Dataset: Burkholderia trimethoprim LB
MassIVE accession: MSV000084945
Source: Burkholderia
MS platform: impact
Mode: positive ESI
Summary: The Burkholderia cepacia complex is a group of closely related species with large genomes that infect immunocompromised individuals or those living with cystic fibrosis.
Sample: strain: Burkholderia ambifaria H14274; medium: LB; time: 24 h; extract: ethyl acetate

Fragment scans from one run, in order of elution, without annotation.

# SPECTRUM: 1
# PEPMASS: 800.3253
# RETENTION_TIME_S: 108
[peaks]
MZ=261.1243|INT=20
MZ=280.0973|INT=999
MZ=281.0992|INT=75
MZ=345.0760|INT=109
MZ=363.0878|INT=46
MZ=410.1550|INT=120
MZ=410.6567|INT=54
MZ=540.2112|INT=214
MZ=540.7141|INT=156
MZ=541.2134|INT=66
MZ=605.1912|INT=47
MZ=670.2704|INT=22
MZ=670.7758|INT=21

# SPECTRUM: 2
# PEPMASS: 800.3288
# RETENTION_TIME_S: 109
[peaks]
MZ=280.0974|INT=999
MZ=281.1001|INT=65
MZ=283.1053|INT=20
MZ=345.0760|INT=82
MZ=363.0875|INT=41
MZ=410.1551|INT=105
MZ=410.6566|INT=47
MZ=540.2128|INT=214
MZ=540.7140|INT=148
MZ=541.2146|INT=51
MZ=605.1931|INT=22

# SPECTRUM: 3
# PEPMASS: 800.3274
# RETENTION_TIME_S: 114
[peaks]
MZ=280.0969|INT=999
MZ=281.1007|INT=63
MZ=282.0941|INT=24
MZ=283.1059|INT=21
MZ=345.0767|INT=67
MZ=363.0862|INT=33
MZ=410.1549|INT=104
MZ=410.6538|INT=55
MZ=540.2103|INT=232
MZ=540.7129|INT=155
MZ=541.2118|INT=68
MZ=605.1902|INT=23
MZ=670.7689|INT=22

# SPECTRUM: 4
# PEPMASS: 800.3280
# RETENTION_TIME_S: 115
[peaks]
MZ=280.0968|INT=999
MZ=281.0995|INT=53
MZ=283.1054|INT=26
MZ=345.0760|INT=86
MZ=363.0853|INT=32
MZ=410.1534|INT=114
MZ=410.6551|INT=47
MZ=540.2108|INT=211
MZ=540.7123|INT=129
MZ=541.2122|INT=58
MZ=541.7130|INT=24

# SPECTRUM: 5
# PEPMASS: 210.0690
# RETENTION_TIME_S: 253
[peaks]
MZ=70.0645|INT=975
MZ=86.0965|INT=999
MZ=98.0603|INT=709
MZ=114.0915|INT=337
MZ=138.1275|INT=284
MZ=154.0740|INT=459
MZ=183.1495|INT=463

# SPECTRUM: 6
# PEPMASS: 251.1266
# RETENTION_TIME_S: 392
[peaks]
MZ=91.0546|INT=194
MZ=118.0650|INT=474
MZ=144.0814|INT=999
MZ=172.0759|INT=619
MZ=251.1259|INT=648

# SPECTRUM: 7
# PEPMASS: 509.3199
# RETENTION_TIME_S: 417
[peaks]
MZ=250.1417|INT=293
MZ=251.1461|INT=51
MZ=282.1676|INT=999
MZ=283.1702|INT=133

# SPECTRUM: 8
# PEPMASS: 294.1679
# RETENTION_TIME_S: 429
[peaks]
MZ=249.1380|INT=37
MZ=294.1673|INT=999

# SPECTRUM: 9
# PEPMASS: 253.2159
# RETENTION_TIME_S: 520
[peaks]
MZ=118.0646|INT=25
MZ=130.0648|INT=46
MZ=144.0804|INT=219
MZ=145.0883|INT=30
MZ=172.0754|INT=88
MZ=173.0834|INT=999
MZ=174.0907|INT=34
MZ=184.0754|INT=305
MZ=186.0911|INT=135
MZ=187.0989|INT=29
MZ=198.0911|INT=224
MZ=199.0988|INT=30
MZ=200.1068|INT=45
MZ=212.1068|INT=73

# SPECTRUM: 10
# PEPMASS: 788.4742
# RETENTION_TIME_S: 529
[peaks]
MZ=278.1511|INT=999
MZ=279.1547|INT=176
MZ=296.1619|INT=36
MZ=533.3129|INT=139
MZ=534.3152|INT=52

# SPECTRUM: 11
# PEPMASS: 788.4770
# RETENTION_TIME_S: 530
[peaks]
MZ=278.1511|INT=999
MZ=279.1544|INT=177
MZ=296.1628|INT=37
MZ=533.3129|INT=139
MZ=534.3157|INT=52

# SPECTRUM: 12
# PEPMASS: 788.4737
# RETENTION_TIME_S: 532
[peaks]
MZ=278.1507|INT=999
MZ=279.1542|INT=163
MZ=296.1620|INT=37
MZ=533.3110|INT=134
MZ=534.3141|INT=49

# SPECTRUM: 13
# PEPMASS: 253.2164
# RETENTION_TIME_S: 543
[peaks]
MZ=118.0650|INT=20
MZ=130.0650|INT=38
MZ=144.0803|INT=204
MZ=145.0879|INT=25
MZ=172.0757|INT=67
MZ=173.0831|INT=999
MZ=174.0909|INT=33
MZ=184.0752|INT=248
MZ=186.0910|INT=117
MZ=187.0996|INT=27
MZ=198.0910|INT=192
MZ=200.1074|INT=42
MZ=212.1069|INT=61

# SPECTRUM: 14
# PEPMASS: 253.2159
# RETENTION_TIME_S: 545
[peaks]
MZ=118.0643|INT=23
MZ=130.0647|INT=45
MZ=144.0803|INT=195
MZ=145.0880|INT=30
MZ=172.0754|INT=70
MZ=173.0830|INT=999
MZ=174.0911|INT=32
MZ=184.0753|INT=274
MZ=186.0905|INT=124
MZ=187.0987|INT=29
MZ=198.0910|INT=192
MZ=199.0987|INT=24
MZ=200.1065|INT=36
MZ=212.1064|INT=59

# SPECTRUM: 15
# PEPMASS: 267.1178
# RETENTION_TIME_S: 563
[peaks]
MZ=119.0489|INT=32
MZ=130.0655|INT=27
MZ=158.0595|INT=49
MZ=159.0679|INT=999
MZ=160.0764|INT=45
MZ=172.0758|INT=273
MZ=173.0834|INT=47
MZ=184.0756|INT=137
MZ=185.0841|INT=55
MZ=186.0907|INT=49
MZ=198.0912|INT=115
MZ=199.0994|INT=59
MZ=224.2379|INT=35

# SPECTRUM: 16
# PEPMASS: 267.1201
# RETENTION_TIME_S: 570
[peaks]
MZ=119.0494|INT=51
MZ=158.0598|INT=68
MZ=159.0678|INT=999
MZ=160.0767|INT=44
MZ=172.0753|INT=265
MZ=173.0837|INT=121
MZ=184.0753|INT=139
MZ=185.0833|INT=43
MZ=186.0906|INT=83
MZ=198.0916|INT=111
MZ=199.0996|INT=41

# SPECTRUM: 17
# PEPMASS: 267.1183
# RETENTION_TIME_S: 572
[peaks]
MZ=130.0655|INT=34
MZ=158.0602|INT=60
MZ=159.0677|INT=999
MZ=160.0754|INT=48
MZ=172.0757|INT=264
MZ=173.0840|INT=60
MZ=184.0758|INT=136
MZ=185.0832|INT=48
MZ=186.0914|INT=56
MZ=198.0909|INT=119
MZ=199.0988|INT=50
MZ=200.1077|INT=24

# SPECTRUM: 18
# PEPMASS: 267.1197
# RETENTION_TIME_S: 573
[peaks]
MZ=130.0650|INT=32
MZ=158.0600|INT=53
MZ=159.0676|INT=999
MZ=160.0757|INT=41
MZ=172.0757|INT=256
MZ=173.0835|INT=63
MZ=184.0754|INT=131
MZ=185.0833|INT=58
MZ=186.0911|INT=63
MZ=198.0909|INT=116
MZ=199.0993|INT=49
MZ=200.1066|INT=25

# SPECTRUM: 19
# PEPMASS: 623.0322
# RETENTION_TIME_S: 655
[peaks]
MZ=289.9436|INT=127
MZ=331.9523|INT=296
MZ=393.9702|INT=398
MZ=413.9776|INT=262
MZ=415.9723|INT=233
MZ=455.9872|INT=221
MZ=475.9976|INT=248
MZ=477.9891|INT=313
MZ=540.0064|INT=790
MZ=558.0179|INT=326
MZ=623.0298|INT=999

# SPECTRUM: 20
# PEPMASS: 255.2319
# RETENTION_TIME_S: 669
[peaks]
MZ=95.0853|INT=93
MZ=120.0438|INT=159
MZ=144.0798|INT=170
MZ=172.0750|INT=80
MZ=173.0835|INT=999
MZ=174.0876|INT=117
MZ=184.0760|INT=219
MZ=186.0916|INT=98
MZ=198.0909|INT=152

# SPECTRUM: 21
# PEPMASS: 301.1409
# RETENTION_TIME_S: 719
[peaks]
MZ=173.0836|INT=497
MZ=186.0930|INT=129
MZ=301.1412|INT=999

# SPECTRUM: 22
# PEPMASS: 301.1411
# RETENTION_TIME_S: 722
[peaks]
MZ=173.0833|INT=36
MZ=301.1414|INT=999

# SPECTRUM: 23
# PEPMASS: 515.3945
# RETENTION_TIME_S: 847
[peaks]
MZ=85.1011|INT=59
MZ=112.0281|INT=366
MZ=131.0016|INT=141
MZ=223.0495|INT=209
MZ=231.1437|INT=341
MZ=240.1491|INT=52
MZ=295.1943|INT=182
MZ=313.2065|INT=128
MZ=331.2148|INT=67
MZ=350.2583|INT=999
MZ=350.7594|INT=424
MZ=351.2609|INT=103
MZ=387.2428|INT=136
MZ=515.3948|INT=348

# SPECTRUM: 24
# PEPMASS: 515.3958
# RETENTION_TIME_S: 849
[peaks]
MZ=85.1010|INT=44
MZ=95.0856|INT=47
MZ=112.0278|INT=307
MZ=131.0015|INT=136
MZ=223.0486|INT=181
MZ=231.1430|INT=403
MZ=295.1942|INT=169
MZ=313.2057|INT=109
MZ=331.2151|INT=56
MZ=350.2571|INT=999
MZ=350.7587|INT=397
MZ=351.2602|INT=110
MZ=387.2414|INT=162
MZ=515.3945|INT=371

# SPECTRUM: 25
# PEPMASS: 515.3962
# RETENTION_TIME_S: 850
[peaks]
MZ=85.1009|INT=43
MZ=95.0855|INT=55
MZ=112.0280|INT=251
MZ=131.0016|INT=115
MZ=223.0486|INT=208
MZ=231.1433|INT=357
MZ=295.1947|INT=168
MZ=313.2067|INT=110
MZ=331.2154|INT=66
MZ=350.2576|INT=999
MZ=350.7595|INT=388
MZ=351.2611|INT=112
MZ=387.2426|INT=133
MZ=515.3953|INT=337

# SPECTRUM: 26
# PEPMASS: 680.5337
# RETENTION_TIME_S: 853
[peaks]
MZ=231.1429|INT=177
MZ=350.2578|INT=860
MZ=350.7597|INT=377
MZ=351.2611|INT=106
MZ=353.2658|INT=999
MZ=354.2690|INT=170
MZ=387.2415|INT=38
MZ=515.3938|INT=432
MZ=515.8953|INT=286
MZ=516.3970|INT=106
MZ=516.9013|INT=29

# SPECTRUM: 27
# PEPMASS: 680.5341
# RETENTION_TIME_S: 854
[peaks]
MZ=231.1429|INT=153
MZ=350.2577|INT=767
MZ=350.7596|INT=329
MZ=351.2606|INT=81
MZ=353.2662|INT=999
MZ=354.2696|INT=152
MZ=387.2409|INT=24
MZ=515.3950|INT=380
MZ=515.8967|INT=286
MZ=516.3978|INT=120
MZ=516.8997|INT=34

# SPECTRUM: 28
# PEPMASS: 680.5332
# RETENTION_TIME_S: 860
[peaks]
MZ=231.1430|INT=175
MZ=313.2734|INT=20
MZ=350.2584|INT=968
MZ=350.7599|INT=405
MZ=351.2614|INT=90
MZ=353.2664|INT=999
MZ=354.2705|INT=177
MZ=387.2427|INT=33
MZ=515.3961|INT=445
MZ=515.8973|INT=303
MZ=516.3990|INT=96
MZ=516.9016|INT=21

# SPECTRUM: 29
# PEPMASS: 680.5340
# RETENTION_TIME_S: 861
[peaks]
MZ=231.1435|INT=183
MZ=240.1490|INT=22
MZ=350.2582|INT=970
MZ=350.7607|INT=409
MZ=351.2618|INT=98
MZ=353.2664|INT=999
MZ=354.2702|INT=193
MZ=387.2416|INT=34
MZ=515.3965|INT=489
MZ=515.8975|INT=306
MZ=516.3994|INT=116
MZ=516.9005|INT=35

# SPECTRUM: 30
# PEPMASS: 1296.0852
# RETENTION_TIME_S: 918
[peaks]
MZ=637.3059|INT=249
MZ=638.3087|INT=104
MZ=659.2865|INT=999
MZ=660.2898|INT=366
MZ=974.9531|INT=102
MZ=975.4557|INT=159
MZ=977.4335|INT=196
MZ=977.9355|INT=200
MZ=978.4368|INT=130
MZ=1292.5729|INT=80
MZ=1293.0857|INT=160
MZ=1293.5961|INT=220
MZ=1294.1025|INT=163
MZ=1296.0842|INT=317

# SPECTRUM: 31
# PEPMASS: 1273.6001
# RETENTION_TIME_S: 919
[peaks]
MZ=581.2419|INT=145
MZ=582.2469|INT=38
MZ=637.3050|INT=999
MZ=638.3085|INT=337
MZ=639.3124|INT=63
MZ=1273.6008|INT=444

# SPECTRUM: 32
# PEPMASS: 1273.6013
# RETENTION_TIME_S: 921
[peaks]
MZ=581.2429|INT=146
MZ=582.2458|INT=40
MZ=637.3048|INT=999
MZ=638.3085|INT=337
MZ=639.3112|INT=61
MZ=1273.6006|INT=509

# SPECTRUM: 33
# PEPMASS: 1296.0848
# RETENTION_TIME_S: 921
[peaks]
MZ=637.3047|INT=204
MZ=638.3086|INT=85
MZ=659.2869|INT=999
MZ=660.2901|INT=342
MZ=661.2941|INT=74
MZ=974.9530|INT=62
MZ=975.4551|INT=83
MZ=977.4335|INT=190
MZ=977.9360|INT=210
MZ=978.4379|INT=120
MZ=1293.0868|INT=97
MZ=1293.5922|INT=141
MZ=1294.0992|INT=95
MZ=1296.0848|INT=320

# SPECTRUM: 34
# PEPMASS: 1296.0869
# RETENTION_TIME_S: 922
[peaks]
MZ=637.3047|INT=193
MZ=638.3097|INT=74
MZ=659.2862|INT=999
MZ=660.2895|INT=352
MZ=661.2919|INT=72
MZ=974.9537|INT=60
MZ=975.4583|INT=80
MZ=977.4326|INT=173
MZ=977.9351|INT=209
MZ=978.4357|INT=117
MZ=1293.0872|INT=74
MZ=1293.5983|INT=121
MZ=1294.1024|INT=81
MZ=1296.0840|INT=317

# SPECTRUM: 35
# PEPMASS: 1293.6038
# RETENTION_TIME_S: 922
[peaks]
MZ=637.3050|INT=386
MZ=638.3074|INT=145
MZ=654.3296|INT=51
MZ=659.2863|INT=999
MZ=660.2899|INT=284
MZ=661.2932|INT=42
MZ=974.9528|INT=76
MZ=975.4548|INT=67
MZ=975.9572|INT=52
MZ=977.4338|INT=186
MZ=977.9339|INT=186
MZ=978.4353|INT=87
MZ=1290.6283|INT=32
MZ=1293.5946|INT=163

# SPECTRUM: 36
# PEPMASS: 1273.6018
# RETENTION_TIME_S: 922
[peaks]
MZ=581.2427|INT=144
MZ=582.2465|INT=39
MZ=637.3046|INT=999
MZ=638.3083|INT=319
MZ=639.3127|INT=68
MZ=1273.5985|INT=601

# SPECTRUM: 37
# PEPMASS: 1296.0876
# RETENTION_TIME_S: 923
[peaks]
MZ=637.3048|INT=164
MZ=638.3091|INT=73
MZ=659.2868|INT=999
MZ=660.2903|INT=362
MZ=661.2932|INT=68
MZ=974.9556|INT=55
MZ=975.4572|INT=66
MZ=977.4339|INT=191
MZ=977.9365|INT=215
MZ=978.4380|INT=123
MZ=1293.0842|INT=62
MZ=1293.5958|INT=111
MZ=1294.1027|INT=79
MZ=1296.0864|INT=341

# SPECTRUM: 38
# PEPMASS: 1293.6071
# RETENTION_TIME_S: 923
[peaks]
MZ=637.3056|INT=332
MZ=638.3083|INT=131
MZ=654.3314|INT=44
MZ=659.2868|INT=999
MZ=660.2905|INT=283
MZ=661.2930|INT=49
MZ=974.9537|INT=76
MZ=975.4562|INT=82
MZ=975.9579|INT=39
MZ=977.4323|INT=204
MZ=977.9367|INT=232
MZ=978.4357|INT=105
MZ=1290.6281|INT=39
MZ=1293.6001|INT=160

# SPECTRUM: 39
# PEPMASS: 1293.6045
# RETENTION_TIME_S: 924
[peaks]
MZ=637.3063|INT=301
MZ=638.3099|INT=132
MZ=654.3333|INT=44
MZ=659.2876|INT=999
MZ=660.2914|INT=300
MZ=661.2965|INT=51
MZ=974.9536|INT=86
MZ=975.4584|INT=86
MZ=975.9600|INT=40
MZ=977.4351|INT=208
MZ=977.9368|INT=213
MZ=978.4371|INT=110
MZ=978.9437|INT=40
MZ=1293.6001|INT=151

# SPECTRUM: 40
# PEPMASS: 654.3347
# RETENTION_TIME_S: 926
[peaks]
MZ=147.1164|INT=101
MZ=239.0481|INT=47
MZ=337.0246|INT=244
MZ=393.0865|INT=320
MZ=394.0888|INT=56
MZ=469.1180|INT=48
MZ=525.1801|INT=221
MZ=526.1862|INT=55
MZ=581.2426|INT=379
MZ=582.2455|INT=109
MZ=637.3047|INT=999
MZ=638.3074|INT=343
MZ=639.3124|INT=80

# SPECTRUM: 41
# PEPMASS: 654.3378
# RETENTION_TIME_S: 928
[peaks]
MZ=147.1174|INT=108
MZ=239.0465|INT=48
MZ=295.1088|INT=38
MZ=337.0248|INT=324
MZ=393.0876|INT=375
MZ=394.0882|INT=60
MZ=469.1182|INT=84
MZ=525.1816|INT=225
MZ=526.1840|INT=63
MZ=581.2440|INT=434
MZ=582.2463|INT=132
MZ=637.3035|INT=999
MZ=638.3079|INT=388
MZ=639.3108|INT=57

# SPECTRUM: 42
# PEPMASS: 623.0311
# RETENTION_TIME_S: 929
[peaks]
MZ=125.9912|INT=154
MZ=289.9425|INT=130
MZ=331.9526|INT=208
MZ=351.9609|INT=126
MZ=393.9706|INT=443
MZ=413.9780|INT=207
MZ=415.9727|INT=160
MZ=455.9863|INT=235
MZ=475.9936|INT=331
MZ=477.9895|INT=336
MZ=540.0063|INT=751
MZ=558.0156|INT=236
MZ=621.3091|INT=236
MZ=623.0313|INT=999

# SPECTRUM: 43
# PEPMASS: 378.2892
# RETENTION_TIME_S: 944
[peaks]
MZ=95.0856|INT=153
MZ=112.0276|INT=223
MZ=131.0010|INT=449
MZ=267.2692|INT=360
MZ=268.2722|INT=149
MZ=323.2254|INT=251
MZ=341.2357|INT=214
MZ=341.3055|INT=442
MZ=342.3083|INT=231
MZ=376.2578|INT=365
MZ=378.2890|INT=999

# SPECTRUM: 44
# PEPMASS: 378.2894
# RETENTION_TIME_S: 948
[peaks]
MZ=112.0278|INT=250
MZ=131.0012|INT=304
MZ=149.0117|INT=135
MZ=267.2677|INT=233
MZ=323.2251|INT=219
MZ=341.2367|INT=188
MZ=341.3046|INT=350
MZ=376.2595|INT=249
MZ=378.2887|INT=999

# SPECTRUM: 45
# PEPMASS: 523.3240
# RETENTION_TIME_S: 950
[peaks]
MZ=521.3077|INT=249
MZ=523.3224|INT=999

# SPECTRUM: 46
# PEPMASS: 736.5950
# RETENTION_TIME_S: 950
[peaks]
MZ=245.1588|INT=47
MZ=378.2888|INT=326
MZ=378.7907|INT=175
MZ=379.2923|INT=48
MZ=381.2972|INT=999
MZ=382.3008|INT=167
MZ=557.4406|INT=215
MZ=557.9419|INT=161
MZ=558.4429|INT=69

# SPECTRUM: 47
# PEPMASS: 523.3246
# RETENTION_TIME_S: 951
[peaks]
MZ=521.3110|INT=164
MZ=523.3234|INT=999

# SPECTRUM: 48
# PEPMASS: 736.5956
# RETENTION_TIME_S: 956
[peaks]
MZ=245.1593|INT=44
MZ=378.2895|INT=347
MZ=378.7914|INT=177
MZ=379.2932|INT=49
MZ=381.2975|INT=999
MZ=382.3020|INT=185
MZ=557.4416|INT=196
MZ=557.9438|INT=164
MZ=558.4452|INT=56

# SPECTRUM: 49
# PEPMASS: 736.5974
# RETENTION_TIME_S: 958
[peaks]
MZ=245.1581|INT=50
MZ=378.2900|INT=317
MZ=378.7916|INT=169
MZ=379.2934|INT=41
MZ=381.2979|INT=999
MZ=382.3015|INT=195
MZ=557.4422|INT=199
MZ=557.9435|INT=172
MZ=558.4470|INT=55

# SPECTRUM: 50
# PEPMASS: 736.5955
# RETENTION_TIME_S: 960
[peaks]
MZ=245.1582|INT=60
MZ=378.2893|INT=290
MZ=378.7913|INT=129
MZ=379.2916|INT=34
MZ=381.2970|INT=999
MZ=382.2999|INT=236
MZ=557.4420|INT=196
MZ=557.9427|INT=138
MZ=558.4450|INT=55

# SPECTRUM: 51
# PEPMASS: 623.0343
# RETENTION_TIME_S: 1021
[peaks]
MZ=186.9646|INT=112
MZ=269.9388|INT=114
MZ=289.9436|INT=153
MZ=331.9547|INT=256
MZ=351.9588|INT=136
MZ=393.9700|INT=466
MZ=413.9777|INT=223
MZ=415.9729|INT=228
MZ=455.9864|INT=234
MZ=475.9951|INT=337
MZ=477.9889|INT=514
MZ=540.0064|INT=868
MZ=558.0165|INT=346
MZ=623.0315|INT=999

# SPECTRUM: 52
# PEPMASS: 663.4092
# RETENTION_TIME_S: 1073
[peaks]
MZ=151.0738|INT=39
MZ=279.1574|INT=175
MZ=607.3481|INT=58
MZ=663.4073|INT=999

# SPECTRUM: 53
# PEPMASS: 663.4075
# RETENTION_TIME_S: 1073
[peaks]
MZ=279.1576|INT=191
MZ=607.3435|INT=54
MZ=663.4064|INT=999

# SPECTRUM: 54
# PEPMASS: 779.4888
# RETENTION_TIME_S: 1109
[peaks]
MZ=723.4302|INT=55
MZ=777.4732|INT=524
MZ=779.4891|INT=999

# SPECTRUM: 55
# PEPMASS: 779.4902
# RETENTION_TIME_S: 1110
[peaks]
MZ=723.4289|INT=55
MZ=777.4764|INT=531
MZ=779.4894|INT=999

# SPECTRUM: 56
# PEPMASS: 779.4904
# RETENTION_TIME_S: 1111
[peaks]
MZ=721.4140|INT=50
MZ=723.4300|INT=51
MZ=777.4753|INT=630
MZ=779.4893|INT=999

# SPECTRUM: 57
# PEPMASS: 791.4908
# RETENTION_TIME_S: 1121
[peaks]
MZ=735.4245|INT=45
MZ=791.4879|INT=999

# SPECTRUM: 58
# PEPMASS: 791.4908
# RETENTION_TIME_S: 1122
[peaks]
MZ=735.4276|INT=51
MZ=736.4279|INT=20
MZ=791.4888|INT=999

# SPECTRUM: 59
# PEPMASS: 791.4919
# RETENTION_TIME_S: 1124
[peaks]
MZ=735.4299|INT=51
MZ=736.4312|INT=20
MZ=791.4896|INT=999

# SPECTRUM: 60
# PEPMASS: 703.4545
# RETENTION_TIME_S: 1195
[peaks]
MZ=119.0863|INT=36
MZ=703.4532|INT=999
